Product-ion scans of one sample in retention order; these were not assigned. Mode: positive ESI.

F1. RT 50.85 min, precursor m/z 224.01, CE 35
strong (>25%) at m/z 182.89 203.34 207.21.
medium (5-25%) at m/z 164.19 206.06.
weak (<5%) at m/z 140.30 192.18.

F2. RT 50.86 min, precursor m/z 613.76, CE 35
strong (>25%) at m/z 524.91 547.16 567.20.
medium (5-25%) at m/z 388.36 568.49.

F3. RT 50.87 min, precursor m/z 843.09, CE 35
strong (>25%) at m/z 784.33 798.60 825.91.

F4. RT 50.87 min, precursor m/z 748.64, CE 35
strong (>25%) at m/z 257.36 479.78 496.00 689.07 694.15.

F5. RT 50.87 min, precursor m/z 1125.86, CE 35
strong (>25%) at m/z 340.26 569.42 856.54.

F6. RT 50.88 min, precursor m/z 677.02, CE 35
strong (>25%) at m/z 631.61 641.12.

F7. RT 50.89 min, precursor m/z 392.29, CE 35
strong (>25%) at m/z 167.01 167.98 261.70 280.16 373.09 374.41 375.16.
medium (5-25%) at m/z 128.16 144.77 149.90 203.11 230.00 299.04 325.12.

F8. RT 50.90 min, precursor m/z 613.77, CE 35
strong (>25%) at m/z 180.91 221.33 402.77 415.27 555.16 560.09 567.16 594.67 595.88.
medium (5-25%) at m/z 516.81.

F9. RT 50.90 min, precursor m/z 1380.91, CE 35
strong (>25%) at m/z 868.46.

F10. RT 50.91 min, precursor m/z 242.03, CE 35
strong (>25%) at m/z 156.40 200.75 201.56 205.10.
medium (5-25%) at m/z 220.35.

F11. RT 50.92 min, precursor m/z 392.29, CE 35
strong (>25%) at m/z 150.07 166.75 168.81 261.66 279.14 279.77.
medium (5-25%) at m/z 143.07 226.89 357.23 374.59.

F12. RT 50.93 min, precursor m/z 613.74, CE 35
strong (>25%) at m/z 234.08 463.26 558.95 561.76 568.28 573.34 574.97 577.76.
medium (5-25%) at m/z 315.79 503.71 566.70 569.57.

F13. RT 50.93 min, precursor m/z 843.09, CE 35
strong (>25%) at m/z 518.38 705.13 825.19.
medium (5-25%) at m/z 354.89 779.62.

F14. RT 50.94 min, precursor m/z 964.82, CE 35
strong (>25%) at m/z 685.06.

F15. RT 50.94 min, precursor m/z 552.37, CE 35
strong (>25%) at m/z 281.04 517.33 533.45 534.11.

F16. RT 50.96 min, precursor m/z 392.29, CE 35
strong (>25%) at m/z 148.81 150.03 166.95 261.54 278.21 278.94 279.96.
medium (5-25%) at m/z 150.87 157.02 225.11 293.17 329.32 339.31 342.70 343.62 356.87 365.96 374.22 374.90 383.53.

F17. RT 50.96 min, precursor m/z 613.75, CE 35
strong (>25%) at m/z 175.73 384.59 391.21 473.28 563.80.
medium (5-25%) at m/z 595.03.

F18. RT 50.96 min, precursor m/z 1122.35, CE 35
strong (>25%) at m/z 890.35 990.08 1122.16.
medium (5-25%) at m/z 546.09 584.50 790.28 878.33.

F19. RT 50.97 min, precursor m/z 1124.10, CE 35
strong (>25%) at m/z 813.86 1064.09 1070.07.

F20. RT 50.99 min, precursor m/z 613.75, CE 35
strong (>25%) at m/z 311.62 471.22 569.07 571.32 576.16 578.39 595.11.
medium (5-25%) at m/z 172.96 354.85 523.41.

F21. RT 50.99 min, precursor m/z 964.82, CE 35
strong (>25%) at m/z 882.94.

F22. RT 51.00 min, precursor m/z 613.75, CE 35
strong (>25%) at m/z 503.45 553.83 562.94 579.22 585.63.
medium (5-25%) at m/z 327.29 430.32 472.39 569.09 571.05 573.18 576.86 578.26 596.38 597.03 604.62.

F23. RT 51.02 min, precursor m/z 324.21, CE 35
strong (>25%) at m/z 268.16.
weak (<5%) at m/z 212.10.

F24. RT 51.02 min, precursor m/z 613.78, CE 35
strong (>25%) at m/z 338.46 397.34 529.48 578.37.

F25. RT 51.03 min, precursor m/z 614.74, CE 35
strong (>25%) at m/z 265.26 287.88 533.30 569.31 577.38 596.42 597.20.
medium (5-25%) at m/z 283.40 299.08 368.20 455.23 518.38 525.59 568.25 570.33 592.13.

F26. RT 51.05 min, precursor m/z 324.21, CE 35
strong (>25%) at m/z 268.14.
weak (<5%) at m/z 212.17.

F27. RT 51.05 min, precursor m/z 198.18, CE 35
strong (>25%) at m/z 80.89 82.99 85.94 94.98 96.86 106.84 114.05 120.97 176.81 180.13.
medium (5-25%) at m/z 66.92 90.81 92.92 102.46 109.04 111.10 123.16 128.26 135.12 139.29 142.15 157.03.

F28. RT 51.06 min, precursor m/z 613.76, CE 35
strong (>25%) at m/z 414.73 510.23 577.22 595.56.
medium (5-25%) at m/z 594.96.

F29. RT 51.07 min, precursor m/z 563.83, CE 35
strong (>25%) at m/z 233.83 290.53 313.27 543.29 547.49.
medium (5-25%) at m/z 546.37.

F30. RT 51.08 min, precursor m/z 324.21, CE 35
strong (>25%) at m/z 268.23.
weak (<5%) at m/z 212.09.

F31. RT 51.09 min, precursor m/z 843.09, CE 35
strong (>25%) at m/z 655.97 664.04 777.00.

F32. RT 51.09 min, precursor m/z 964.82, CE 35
strong (>25%) at m/z 798.89 905.44.

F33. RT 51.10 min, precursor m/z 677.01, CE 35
strong (>25%) at m/z 546.61 659.09.

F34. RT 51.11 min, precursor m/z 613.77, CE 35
strong (>25%) at m/z 383.23 492.28 498.96 517.27 532.98.
medium (5-25%) at m/z 594.91.

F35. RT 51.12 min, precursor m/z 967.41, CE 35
strong (>25%) at m/z 857.01.
medium (5-25%) at m/z 410.45.

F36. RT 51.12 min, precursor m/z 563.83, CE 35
strong (>25%) at m/z 295.21 313.26 534.02 545.48.

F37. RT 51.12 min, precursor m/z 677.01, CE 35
strong (>25%) at m/z 590.90 658.22 665.87.
medium (5-25%) at m/z 617.95 676.67.

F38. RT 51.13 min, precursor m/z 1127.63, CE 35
strong (>25%) at m/z 307.58 432.08.

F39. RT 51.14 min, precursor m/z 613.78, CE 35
strong (>25%) at m/z 405.92 594.88 596.88.

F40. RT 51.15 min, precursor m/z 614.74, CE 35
strong (>25%) at m/z 212.41.
medium (5-25%) at m/z 415.61.

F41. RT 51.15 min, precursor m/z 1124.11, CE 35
strong (>25%) at m/z 897.05.

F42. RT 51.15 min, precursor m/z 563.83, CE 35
strong (>25%) at m/z 378.17 484.31 518.94 527.20 538.62.

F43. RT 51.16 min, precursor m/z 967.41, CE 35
strong (>25%) at m/z 948.90.
medium (5-25%) at m/z 902.84.

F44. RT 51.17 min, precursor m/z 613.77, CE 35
strong (>25%) at m/z 339.46 379.20 431.98 451.02 454.66 473.58 553.56 582.72 595.03.
medium (5-25%) at m/z 551.85 560.53.

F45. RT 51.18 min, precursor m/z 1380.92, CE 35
strong (>25%) at m/z 710.06 1282.65.

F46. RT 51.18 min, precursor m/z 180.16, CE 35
strong (>25%) at m/z 163.10.
medium (5-25%) at m/z 139.11.
weak (<5%) at m/z 138.11.

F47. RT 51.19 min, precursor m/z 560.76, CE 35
strong (>25%) at m/z 266.02 390.61 463.31 485.20 490.15 516.52 524.12 560.89.

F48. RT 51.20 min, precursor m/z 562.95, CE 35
strong (>25%) at m/z 173.24 330.21 365.65 437.03 455.18 503.51 517.66 519.48 539.77 544.87.
medium (5-25%) at m/z 407.14.

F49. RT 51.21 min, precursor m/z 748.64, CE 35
strong (>25%) at m/z 673.56 731.36.

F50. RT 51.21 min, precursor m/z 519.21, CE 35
strong (>25%) at m/z 372.08 422.08.
medium (5-25%) at m/z 501.06.

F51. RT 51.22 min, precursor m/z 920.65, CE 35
strong (>25%) at m/z 375.94 790.45 826.23.
medium (5-25%) at m/z 632.60 903.01.

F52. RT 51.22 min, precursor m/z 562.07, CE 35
strong (>25%) at m/z 399.77 435.32 444.22 472.03 556.32.
medium (5-25%) at m/z 259.89.

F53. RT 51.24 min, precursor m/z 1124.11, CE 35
strong (>25%) at m/z 430.07 667.41 992.25.
medium (5-25%) at m/z 779.02.

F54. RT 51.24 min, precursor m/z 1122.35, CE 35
strong (>25%) at m/z 778.15 877.89 890.09 990.24 991.38 1122.11.
medium (5-25%) at m/z 581.48 607.40 879.38 968.15.
weak (<5%) at m/z 1000.95.

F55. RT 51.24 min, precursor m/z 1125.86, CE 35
strong (>25%) at m/z 307.95 381.52 1063.16 1090.78.

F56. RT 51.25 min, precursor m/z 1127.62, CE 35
strong (>25%) at m/z 958.09 999.76 1048.60 1116.18.

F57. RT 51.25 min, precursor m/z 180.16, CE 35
strong (>25%) at m/z 138.77 163.00.

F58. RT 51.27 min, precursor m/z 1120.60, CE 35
strong (>25%) at m/z 1102.61.

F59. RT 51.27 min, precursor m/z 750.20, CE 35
strong (>25%) at m/z 247.16 291.54 730.96 740.98.

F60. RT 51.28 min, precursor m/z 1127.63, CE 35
strong (>25%) at m/z 721.89.

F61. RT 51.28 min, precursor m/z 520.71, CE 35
strong (>25%) at m/z 412.69 502.17 503.17.
medium (5-25%) at m/z 298.93 441.11 452.13 485.36 505.22 513.29.

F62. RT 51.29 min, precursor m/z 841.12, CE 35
strong (>25%) at m/z 737.38 804.96 821.96.

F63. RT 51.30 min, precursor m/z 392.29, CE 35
strong (>25%) at m/z 148.99 150.13 261.78 279.80 343.56 361.03.
medium (5-25%) at m/z 137.33 150.82 165.15 167.15 168.04 205.07 214.60 225.24 307.54 324.94 356.52 357.15 374.01 375.14 379.86.
weak (<5%) at m/z 161.16.

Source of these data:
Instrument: LTQ-FT (Thermo Fisher Scientific)
This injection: a blank or control run
Data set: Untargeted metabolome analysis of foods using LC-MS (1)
